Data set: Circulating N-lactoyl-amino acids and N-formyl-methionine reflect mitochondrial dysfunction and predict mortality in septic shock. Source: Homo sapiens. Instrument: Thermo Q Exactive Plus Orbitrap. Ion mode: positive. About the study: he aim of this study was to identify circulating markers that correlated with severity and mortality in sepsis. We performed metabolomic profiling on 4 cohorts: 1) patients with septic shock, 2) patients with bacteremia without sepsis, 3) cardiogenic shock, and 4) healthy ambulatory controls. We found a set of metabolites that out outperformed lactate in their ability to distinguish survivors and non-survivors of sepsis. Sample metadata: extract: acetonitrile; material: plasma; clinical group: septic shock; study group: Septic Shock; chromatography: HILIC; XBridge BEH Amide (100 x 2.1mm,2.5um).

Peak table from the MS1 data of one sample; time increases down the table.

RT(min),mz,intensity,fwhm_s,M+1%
3.77,217.107,6.4e4,18,-
3.77,146.980,6.2e4,25,-
3.77,268.118,5.9e4,5,-
3.77,101.035,5.0e4,40,-
3.79,196.061,1.1e6,6,-
3.79,286.140,7.6e5,8,9
3.79,454.316,6.9e5,6,22
3.79,323.171,6.6e5,9,17
3.79,511.374,6.0e5,8,34
3.79,254.220,4.6e5,8,-
3.79,337.252,4.5e5,6,23
3.79,524.369,4.3e5,11,29
3.79,301.118,4.1e5,14,-
3.79,237.149,3.8e5,6,-
3.79,948.652,3.3e5,5,56
3.79,931.625,3.2e5,5,59
3.79,85.028,3.1e5,8,-
3.79,357.075,2.5e5,5,-
3.79,538.149,2.5e5,8,-
3.79,393.223,2.4e5,9,-
3.79,142.098,2.2e5,8,-
3.79,364.196,2.0e5,8,-
3.79,272.186,1.5e5,11,-
3.79,229.155,1.5e5,6,-
3.79,522.154,1.2e5,7,-
3.79,187.097,1.1e5,9,-
3.79,230.102,1.0e5,5,-
3.79,378.177,8.4e4,15,-
3.79,230.140,7.3e4,40,-
3.79,128.062,7.2e4,9,-
3.79,131.086,7.1e4,5,-
3.79,156.113,6.8e4,7,-
3.79,170.056,5.9e4,7,-
3.81,180.102,4.1e5,8,-
3.81,555.310,3.4e5,6,44
3.81,252.125,3.1e5,7,-
3.81,219.138,2.3e5,6,-
3.81,150.113,2.3e5,5,-
3.81,256.224,1.8e5,7,-
3.81,128.071,1.6e5,22,-
